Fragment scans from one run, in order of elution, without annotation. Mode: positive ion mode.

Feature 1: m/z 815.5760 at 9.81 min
[815.5760 [100] / 737.5150 [1] / 679.4709 [1] / 621.4279 [1] / 563.3845 [1] / 505.3426 [1] / 447.3014 [1] / 389.2574 [1]]

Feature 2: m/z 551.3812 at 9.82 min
[551.3810 [100] / 549.4910 [1] / 549.4154 [1] / 548.5382 [1] / 548.4218 [1] / 505.3419 [1] / 447.3002 [1] / 389.2570 [1] / 338.1147 [1] / 337.1088 [1] / 313.2040 [1] / 142.9398 [7]]

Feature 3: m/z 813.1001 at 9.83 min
[796.5607 [21] / 795.5574 [33] / 737.5169 [47] / 680.4731 [29] / 679.4700 [74] / 622.4300 [27] / 621.4290 [84] / 564.3908 [22] / 563.3862 [84] / 506.3470 [27] / 505.3419 [100] / 448.3018 [23] / 447.2998 [71] / 389.2557 [65] / 331.2126 [24] / 313.2018 [22] / 233.1776 [40] / 186.1263 [47] / 175.1357 [46] / 157.1062 [39] / 117.0921 [47] / 99.0819 [27]]

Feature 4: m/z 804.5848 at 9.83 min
[804.5800 [6] / 802.9019 [100] / 802.0543 [6] / 801.5543 [19] / 801.0565 [23] / 800.5479 [10] / 795.5575 [7] / 738.5144 [4] / 737.5148 [10] / 680.4786 [5] / 679.4694 [10] / 621.4286 [11] / 563.3849 [13] / 505.3445 [12] / 447.2990 [16] / 389.2573 [14] / 331.2126 [6] / 313.2041 [5] / 233.1786 [6] / 186.1276 [6] / 175.1358 [8] / 117.0928 [12]]

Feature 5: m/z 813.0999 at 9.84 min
[795.5593 [53] / 738.5178 [32] / 737.5119 [71] / 680.4731 [27] / 679.4727 [70] / 622.4316 [40] / 621.4291 [75] / 564.3920 [30] / 563.3854 [93] / 506.3424 [26] / 505.3441 [93] / 447.3004 [100] / 389.2572 [86] / 331.2147 [25] / 233.1783 [29] / 215.1481 [24] / 186.1272 [36] / 175.1357 [47] / 157.1218 [27] / 157.1057 [40] / 117.0931 [75] / 99.0814 [26]]

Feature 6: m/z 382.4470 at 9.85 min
[382.4472 [100] / 382.3669 [2]]

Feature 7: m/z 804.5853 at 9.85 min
[802.9023 [100] / 802.5595 [6] / 802.0596 [13] / 801.5556 [37] / 801.0552 [55] / 800.5527 [15] / 795.5624 [6] / 737.5143 [8] / 679.4718 [9] / 621.4296 [11] / 563.3867 [14] / 505.3427 [15] / 448.3043 [4] / 447.3001 [18] / 389.2575 [13] / 331.2148 [6] / 233.1784 [5] / 186.1273 [6] / 175.1357 [9] / 157.1248 [4] / 157.1059 [5] / 117.0926 [10]]

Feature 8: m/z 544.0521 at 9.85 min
[541.4352 [7] / 541.3558 [19] / 505.3481 [15] / 496.3337 [8] / 467.3139 [10] / 447.3002 [26] / 438.2960 [8] / 409.7757 [10] / 409.2717 [13] / 389.2540 [12] / 380.7571 [8] / 380.2529 [12] / 371.2457 [11] / 342.2243 [7] / 337.1100 [44] / 331.2154 [9] / 262.1545 [9] / 261.1506 [100] / 233.0840 [7] / 175.1346 [8] / 135.0052 [11] / 117.0930 [11]]

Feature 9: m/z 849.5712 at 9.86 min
[847.5988 [1] / 846.5958 [1] / 846.0968 [1] / 845.6044 [1] / 817.5822 [4] / 817.0831 [20] / 816.5791 [51] / 816.0786 [90] / 815.9473 [1] / 815.5761 [100] / 815.0646 [2] / 814.5683 [3] / 803.5635 [1]]

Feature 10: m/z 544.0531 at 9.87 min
[542.4204 [3] / 541.7000 [4] / 541.3555 [7] / 506.3489 [5] / 505.3448 [7] / 467.3143 [6] / 448.2959 [3] / 447.3028 [9] / 438.2904 [5] / 409.2745 [3] / 390.2564 [3] / 389.2560 [10] / 371.2415 [7] / 351.2307 [5] / 338.1125 [3] / 337.1097 [23] / 313.2043 [5] / 262.1528 [12] / 261.1504 [100] / 233.0793 [3] / 158.9644 [3] / 117.0927 [5]]

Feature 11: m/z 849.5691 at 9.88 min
[846.5969 [2] / 846.1017 [4] / 845.6041 [4] / 818.0729 [1] / 817.5829 [5] / 817.0793 [20] / 817.0027 [1] / 816.5792 [52] / 816.4276 [1] / 816.0768 [95] / 815.5764 [100] / 815.0662 [3] / 814.5723 [3] / 803.5761 [2] / 803.2390 [2] / 802.9023 [1]]

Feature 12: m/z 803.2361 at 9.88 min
[803.2365 [57] / 801.5566 [48] / 801.0535 [89] / 800.8760 [3] / 800.5521 [100] / 800.2110 [3] / 795.5566 [4] / 738.5162 [3] / 737.5139 [5] / 679.4721 [6] / 621.4321 [7] / 563.3870 [7] / 505.3430 [7] / 447.3006 [9] / 389.2561 [5] / 331.2150 [3] / 313.2038 [2] / 233.1790 [3] / 186.1271 [3] / 175.1357 [6] / 157.1062 [2] / 117.0916 [6]]

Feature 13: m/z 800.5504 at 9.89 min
[800.5518 [100] / 795.5559 [3] / 738.5123 [2] / 737.5150 [4] / 679.4721 [5] / 621.4301 [4] / 563.3828 [6] / 525.3591 [2] / 506.3480 [2] / 505.3431 [5] / 503.3256 [2] / 447.3004 [7] / 389.2568 [6] / 331.2130 [2] / 233.1797 [3] / 186.1255 [3] / 175.1350 [5] / 157.1247 [3] / 157.1066 [2] / 117.0919 [4] / 115.0757 [2] / 87.0452 [2]]

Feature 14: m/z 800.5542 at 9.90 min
[800.5519 [100] / 795.5547 [2] / 778.0577 [1] / 777.5504 [2] / 737.5167 [3] / 679.4688 [3] / 622.4346 [1] / 621.4297 [4] / 563.3847 [4] / 505.3424 [4] / 496.3391 [2] / 467.3218 [1] / 447.2992 [6] / 389.2570 [4] / 331.2155 [1] / 233.1781 [2] / 186.1268 [2] / 175.1353 [2] / 157.1246 [2] / 157.1060 [2] / 117.0919 [4] / 87.0454 [1]]

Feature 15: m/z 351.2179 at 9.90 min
[351.2184 [100] / 349.2012 [46] / 333.2078 [10]]

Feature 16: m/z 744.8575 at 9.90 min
[744.8585 [100] / 742.5969 [7] / 742.5400 [3] / 742.5006 [3] / 742.1750 [2] / 741.8401 [4] / 741.5989 [12] / 741.5096 [7] / 726.8418 [2] / 726.5110 [4] / 726.1788 [8] / 725.8442 [19] / 725.5078 [18] / 554.3749 [2] / 525.3593 [2] / 496.3398 [2] / 469.3314 [2] / 467.3177 [2] / 447.3051 [2] / 409.2756 [2] / 351.2301 [2] / 186.1282 [2]]

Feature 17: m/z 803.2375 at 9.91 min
[803.2361 [48] / 801.5552 [47] / 801.0540 [90] / 800.8873 [3] / 800.5520 [100] / 800.2151 [3] / 800.0423 [1] / 795.5597 [2] / 778.0508 [2] / 738.5178 [1] / 737.5192 [2] / 679.4683 [3] / 621.4281 [3] / 563.3845 [3] / 505.3418 [4] / 447.3004 [4] / 389.2560 [3] / 233.1778 [2] / 186.1265 [2] / 175.1362 [2] / 157.1054 [2] / 117.0918 [3]]

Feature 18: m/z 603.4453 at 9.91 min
[603.4452 [100] / 601.4352 [42] / 601.2169 [4] / 600.7513 [6] / 600.4902 [12] / 600.4192 [21] / 600.0782 [12] / 583.4008 [3] / 469.3308 [9] / 366.1441 [8] / 365.1407 [33] / 337.1095 [5] / 325.2125 [15] / 324.2086 [86] / 322.1977 [3] / 317.1769 [13] / 267.1378 [29] / 261.1127 [8] / 253.1178 [5] / 226.9551 [5] / 103.9868 [4] / 90.9781 [4]]

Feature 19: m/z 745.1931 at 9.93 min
[745.1931 [100] / 743.5700 [3] / 743.5238 [3] / 743.4211 [1] / 742.5968 [4] / 742.5200 [4] / 742.1764 [4] / 741.8412 [4] / 741.5948 [5] / 741.5167 [4] / 737.5097 [1] / 726.4996 [2] / 726.1820 [7] / 725.8486 [11] / 725.5093 [10] / 554.3781 [1] / 525.8564 [1] / 525.3586 [1] / 496.3381 [2] / 438.2935 [2] / 409.2770 [1] / 262.2565 [2]]

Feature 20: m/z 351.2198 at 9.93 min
[351.2193 [100] / 349.3608 [4] / 349.2011 [28] / 333.2117 [10] / 217.0831 [6]]

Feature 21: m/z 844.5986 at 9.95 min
[844.5968 [100] / 842.9335 [1] / 842.5991 [3] / 842.2653 [5] / 841.9319 [6] / 841.5975 [4] / 816.0797 [1] / 815.5743 [2] / 795.5529 [1] / 679.4699 [1] / 621.4297 [1] / 563.3851 [1] / 505.3421 [1] / 447.3013 [1] / 389.2528 [1] / 186.1277 [1] / 175.1360 [1] / 157.1066 [1] / 117.0907 [1]]

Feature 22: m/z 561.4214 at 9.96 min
[561.4219 [100] / 559.5174 [4] / 559.4641 [5] / 559.4149 [7] / 558.4894 [4] / 505.3398 [3] / 496.8462 [2] / 496.3440 [2] / 467.3096 [2] / 447.2975 [4] / 438.2909 [2] / 409.7751 [3] / 409.2747 [2] / 389.2563 [4] / 371.7477 [2] / 351.2246 [2] / 275.1309 [5] / 240.9219 [2] / 226.9546 [2] / 158.9644 [2] / 117.0915 [3] / 90.9764 [2]]

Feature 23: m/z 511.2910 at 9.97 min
[509.5957 [5] / 509.4622 [5] / 509.3999 [4] / 509.2663 [4] / 508.5861 [10] / 508.4447 [7] / 508.3713 [4] / 337.1080 [4] / 160.9524 [6] / 144.9397 [4] / 142.9406 [100] / 142.9175 [4]]

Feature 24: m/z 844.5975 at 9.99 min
[844.5970 [100] / 842.6044 [1] / 842.2643 [2] / 841.9307 [2] / 841.5950 [2] / 737.5142 [1] / 679.4703 [1] / 621.4277 [1] / 563.3842 [1] / 505.3387 [1] / 447.2996 [1] / 117.0923 [1]]

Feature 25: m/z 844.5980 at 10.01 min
[844.5980 [100] / 842.6017 [1] / 842.2670 [1] / 841.9330 [1] / 841.5951 [1] / 737.5130 [1] / 679.4727 [1] / 621.4296 [1] / 563.3848 [1] / 505.3430 [1] / 447.3001 [1] / 389.2575 [1]]

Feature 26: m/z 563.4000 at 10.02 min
[561.4212 [100] / 505.3423 [19] / 496.8418 [12] / 496.3396 [13] / 467.3222 [13] / 448.3048 [9] / 447.2986 [33] / 438.7960 [11] / 438.2971 [18] / 409.7747 [16] / 409.2737 [16] / 389.2557 [42] / 380.7510 [10] / 380.2527 [18] / 371.2458 [14] / 351.2360 [17] / 331.2142 [12] / 313.2015 [9] / 226.9547 [40] / 175.1361 [11] / 158.9658 [27] / 117.0929 [17]]

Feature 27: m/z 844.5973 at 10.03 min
[844.5975 [100] / 842.6000 [1] / 842.2675 [1] / 841.9329 [1] / 841.5955 [1] / 737.5140 [1] / 679.4682 [1] / 621.4286 [1] / 563.3842 [1] / 505.3430 [1] / 447.3000 [1] / 389.2560 [1] / 117.0919 [1]]

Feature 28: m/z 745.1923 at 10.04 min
[745.1926 [100] / 743.5523 [1] / 743.5019 [1] / 742.5145 [2] / 742.1797 [2] / 741.8401 [4] / 741.5928 [1] / 741.5027 [3] / 737.5162 [1] / 726.1772 [2] / 725.8418 [4] / 725.5125 [3] / 621.4307 [1] / 562.5298 [1] / 544.5191 [1] / 525.3599 [2] / 496.3409 [2] / 467.3177 [2] / 438.2981 [2] / 409.2758 [1] / 380.2562 [1] / 262.2574 [5]]

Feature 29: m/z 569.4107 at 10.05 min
[567.4665 [14] / 566.4019 [32] / 563.3851 [30] / 505.3403 [35] / 467.3202 [18] / 447.3027 [33] / 438.2962 [21] / 409.2739 [28] / 389.2560 [32] / 380.2545 [20] / 331.2154 [21] / 315.1595 [22] / 226.9547 [100] / 158.9655 [61] / 90.9784 [20]]

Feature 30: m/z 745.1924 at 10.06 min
[745.1917 [100] / 743.5056 [1] / 742.5211 [1] / 742.1781 [2] / 741.8382 [3] / 741.5020 [2] / 737.5158 [1] / 726.1799 [1] / 725.8433 [2] / 725.5144 [2] / 562.5340 [1] / 554.3735 [1] / 544.5182 [1] / 525.3556 [1] / 496.3362 [2] / 467.3186 [2] / 447.2976 [1] / 438.7943 [1] / 438.2944 [2] / 409.2718 [1] / 263.2594 [1] / 262.2555 [5]]

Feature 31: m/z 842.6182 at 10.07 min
[796.5626 [27] / 795.5550 [61] / 738.5190 [27] / 737.5148 [73] / 680.4735 [29] / 679.4712 [100] / 622.4322 [32] / 621.4276 [92] / 564.3837 [31] / 563.3856 [84] / 505.3417 [87] / 447.3000 [100] / 389.2560 [74] / 331.2161 [38] / 233.1790 [38] / 215.1494 [32] / 186.1265 [59] / 175.1350 [75] / 157.1233 [39] / 157.1058 [45] / 117.0920 [64] / 99.0807 [26]]

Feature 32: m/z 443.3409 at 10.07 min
[443.3419 [100] / 441.3349 [2] / 440.5182 [5] / 440.4289 [2] / 389.1718 [3] / 333.1121 [3] / 315.0989 [5] / 259.0365 [3] / 233.0820 [5] / 179.0689 [6]]

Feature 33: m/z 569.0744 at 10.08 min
[567.4705 [18] / 567.4000 [13] / 566.9011 [29] / 566.4878 [16] / 566.4003 [23] / 563.3839 [33] / 505.3384 [29] / 467.3083 [13] / 447.2995 [45] / 409.2775 [15] / 389.2569 [38] / 380.2494 [12] / 331.2108 [14] / 313.2053 [16] / 226.9548 [100] / 158.9660 [81] / 90.9775 [23]]

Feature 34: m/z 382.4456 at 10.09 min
[382.4458 [100] / 270.3148 [2] / 158.9667 [3] / 130.1597 [4]]

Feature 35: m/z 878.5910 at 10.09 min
[875.6241 [1] / 875.5922 [1] / 875.1231 [3] / 874.6246 [4] / 847.1138 [1] / 846.6050 [7] / 846.1003 [21] / 845.5988 [57] / 845.3951 [1] / 845.3516 [1] / 845.0988 [99] / 844.8981 [1] / 844.5963 [100] / 844.0975 [3] / 843.5915 [3]]

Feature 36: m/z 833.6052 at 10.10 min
[832.0769 [2] / 831.5762 [7] / 831.0772 [24] / 830.5769 [63] / 830.0748 [100] / 829.5731 [31] / 795.5566 [3] / 738.5202 [2] / 737.5157 [5] / 679.4697 [6] / 621.4271 [6] / 563.3844 [7] / 505.3426 [5] / 447.2992 [7] / 389.2571 [8] / 331.2140 [3] / 186.1280 [3] / 175.1347 [4] / 157.1242 [3] / 157.1046 [3] / 117.0918 [5] / 115.0771 [2]]

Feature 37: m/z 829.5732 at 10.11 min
[829.5733 [100] / 804.2328 [2] / 803.9043 [5] / 803.5712 [6] / 803.2411 [8] / 802.9021 [3] / 795.5631 [2] / 737.5098 [3] / 679.4689 [3] / 621.4304 [3] / 563.3837 [4] / 505.3425 [4] / 447.2973 [5] / 389.2556 [4] / 331.2120 [2] / 233.1819 [1] / 186.1287 [1] / 175.1358 [2] / 157.1235 [2] / 157.1066 [2] / 117.0932 [4] / 87.0445 [1]]

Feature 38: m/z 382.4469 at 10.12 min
[382.4470 [100] / 130.1610 [4] / 107.9693 [4]]

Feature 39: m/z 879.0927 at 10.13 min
[877.5550 [1] / 876.1301 [2] / 875.6231 [4] / 875.1235 [9] / 874.6240 [2] / 861.2884 [1] / 847.1048 [2] / 846.5988 [6] / 846.1025 [19] / 845.5999 [39] / 845.4527 [1] / 845.0992 [88] / 844.9103 [1] / 844.5974 [100] / 844.4223 [1] / 844.0906 [2] / 843.6042 [1]]

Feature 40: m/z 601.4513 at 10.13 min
[601.4484 [33] / 599.4765 [8] / 599.4372 [7] / 598.8968 [2] / 598.4726 [4] / 598.4047 [2] / 413.3702 [2] / 412.3715 [9] / 411.3688 [37] / 366.1453 [2] / 365.1414 [13] / 321.2448 [2] / 319.2307 [2] / 319.1894 [5] / 318.1806 [23] / 317.1767 [100] / 317.1111 [3] / 315.1568 [4] / 261.1122 [5] / 226.9548 [2] / 158.9733 [2] / 90.9779 [2]]

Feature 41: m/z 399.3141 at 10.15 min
[399.3141 [100] / 397.2967 [2] / 396.4601 [2] / 261.1131 [3] / 158.9701 [1] / 129.9886 [2]]

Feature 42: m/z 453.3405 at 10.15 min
[453.3397 [10] / 451.4172 [11] / 451.2840 [1] / 450.4141 [10] / 206.0523 [2] / 205.0490 [4] / 188.0412 [10] / 187.0391 [100] / 184.8905 [2]]

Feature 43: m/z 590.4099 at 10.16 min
[590.4099 [100] / 588.5867 [2] / 588.4114 [2] / 587.5590 [3] / 587.4639 [1] / 587.4302 [1] / 571.3977 [1] / 571.0595 [2] / 570.7279 [3] / 457.3307 [1] / 447.2999 [1] / 305.1801 [1] / 175.1357 [1] / 142.9403 [2]]

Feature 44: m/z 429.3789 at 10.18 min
[429.3755 [20] / 427.3462 [7] / 365.1387 [6] / 233.1571 [7] / 226.9555 [17] / 219.1413 [8] / 206.1325 [6] / 205.1251 [20] / 191.1076 [9] / 179.1048 [5] / 178.0993 [4] / 177.1270 [5] / 177.0946 [19] / 175.1145 [5] / 166.0962 [15] / 165.0925 [100] / 163.1139 [28] / 158.9662 [34] / 149.0985 [13] / 145.1033 [5] / 137.0988 [9] / 90.9774 [26]]

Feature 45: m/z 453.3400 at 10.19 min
[453.3406 [19] / 451.4167 [14] / 451.2751 [3] / 450.4154 [22] / 205.0495 [4] / 188.0410 [13] / 187.0395 [100] / 104.9959 [3]]

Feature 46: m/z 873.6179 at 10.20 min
[873.6180 [100] / 844.5948 [1] / 795.5568 [1] / 737.5103 [1] / 679.4698 [1] / 621.4270 [1] / 563.3859 [1] / 505.3430 [1] / 447.2997 [1] / 389.2546 [1] / 186.1264 [1] / 117.0921 [1]]

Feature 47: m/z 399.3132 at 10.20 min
[399.3146 [100] / 397.4653 [1] / 397.3002 [3] / 396.4621 [3] / 261.1128 [2]]

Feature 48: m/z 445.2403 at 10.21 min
[445.2410 [13] / 443.4496 [2] / 443.3421 [100] / 443.2322 [1] / 442.4466 [2] / 390.1793 [2] / 389.1806 [5] / 371.1655 [1] / 343.1681 [2] / 333.1111 [3] / 315.1026 [5] / 259.0365 [4] / 233.0879 [1] / 179.0723 [2] / 175.0368 [1]]

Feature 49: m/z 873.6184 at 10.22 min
[873.6188 [100] / 795.5586 [1] / 737.5156 [1] / 679.4739 [1] / 621.4268 [1] / 563.3829 [1] / 505.3423 [1] / 447.3006 [1] / 389.2574 [1] / 175.1359 [1] / 117.0924 [1]]

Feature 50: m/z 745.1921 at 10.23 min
[745.1926 [100] / 743.5706 [1] / 743.5194 [1] / 737.5150 [1] / 679.4716 [1] / 621.4279 [1] / 563.3796 [1] / 554.3859 [1] / 525.8621 [1] / 525.3591 [1] / 496.8378 [1] / 496.3444 [1] / 467.8194 [1] / 467.3182 [1] / 447.3016 [1] / 438.7979 [1] / 438.2936 [1] / 409.7755 [1] / 409.2728 [1] / 389.2564 [1] / 380.2523 [1] / 175.1363 [1]]

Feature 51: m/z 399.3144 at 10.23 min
[399.3144 [100] / 397.4643 [2] / 397.2993 [2] / 396.4613 [3] / 129.9878 [1]]

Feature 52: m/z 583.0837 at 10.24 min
[580.7251 [34] / 580.3937 [53] / 580.0588 [50] / 563.3836 [37] / 505.3402 [49] / 496.3387 [45] / 467.3177 [48] / 447.3006 [100] / 438.7973 [42] / 438.2929 [62] / 409.2739 [67] / 389.2560 [94] / 380.7525 [33] / 380.2518 [77] / 371.2436 [32] / 351.2287 [34] / 331.2161 [42] / 313.2014 [45] / 267.1622 [30] / 175.1330 [31] / 164.9225 [39] / 117.0911 [48]]

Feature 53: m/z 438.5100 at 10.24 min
[438.5099 [100] / 436.4004 [31] / 436.2809 [2] / 435.3828 [1] / 435.2811 [1] / 214.2570 [1] / 186.2199 [1]]

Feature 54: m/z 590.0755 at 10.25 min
[590.0751 [100] / 447.2990 [1]]

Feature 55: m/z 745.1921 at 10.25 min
[745.1924 [100] / 737.5151 [1] / 679.4711 [1] / 563.3884 [1] / 554.3791 [1] / 525.8572 [1] / 525.3611 [1] / 505.3413 [1] / 496.8357 [1] / 496.3366 [1] / 467.8158 [1] / 467.3142 [1] / 447.3002 [1] / 438.7966 [1] / 438.2925 [1] / 409.7716 [1] / 409.2740 [1] / 389.2574 [1] / 380.2527 [1]]

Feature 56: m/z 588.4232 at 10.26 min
[588.4205 [33] / 586.5706 [37] / 585.4924 [26] / 585.3972 [33] / 563.3851 [74] / 505.3396 [86] / 496.3403 [39] / 467.3163 [42] / 448.3027 [30] / 447.2990 [100] / 438.2977 [46] / 409.2758 [50] / 389.2570 [83] / 333.2104 [27] / 331.2133 [26] / 313.2034 [33] / 117.0923 [34]]

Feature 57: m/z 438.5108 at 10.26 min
[438.5092 [100] / 436.3997 [29] / 436.2849 [1] / 435.2735 [2] / 270.3151 [2] / 242.2892 [1]]

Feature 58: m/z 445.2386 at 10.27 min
[445.2384 [15] / 443.3410 [100] / 443.2558 [2] / 442.4463 [3] / 402.3788 [1] / 390.1831 [2] / 389.1738 [4] / 343.1732 [2] / 333.1104 [4] / 315.1013 [6] / 287.1058 [2] / 259.0409 [3] / 233.0817 [2] / 179.0725 [5] / 177.0285 [1]]

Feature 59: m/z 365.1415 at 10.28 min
[365.1414 [100] / 363.2288 [3] / 363.1875 [2] / 243.1026 [7] / 226.9568 [6] / 158.9661 [12] / 90.9780 [23]]

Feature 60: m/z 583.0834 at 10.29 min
[580.7292 [56] / 580.3945 [69] / 580.0605 [50] / 505.3401 [47] / 496.3371 [26] / 467.8175 [32] / 467.3142 [52] / 447.2983 [100] / 438.7961 [25] / 438.2961 [74] / 409.7759 [40] / 409.2720 [86] / 389.2575 [79] / 380.7570 [29] / 380.2512 [67] / 371.2475 [38] / 351.2289 [36] / 331.2140 [35] / 313.2054 [32] / 175.1345 [38] / 164.9233 [26] / 117.0933 [43]]

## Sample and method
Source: Homo sapiens
Mass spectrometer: impact
Method: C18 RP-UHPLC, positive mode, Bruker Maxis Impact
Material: Stool
Title: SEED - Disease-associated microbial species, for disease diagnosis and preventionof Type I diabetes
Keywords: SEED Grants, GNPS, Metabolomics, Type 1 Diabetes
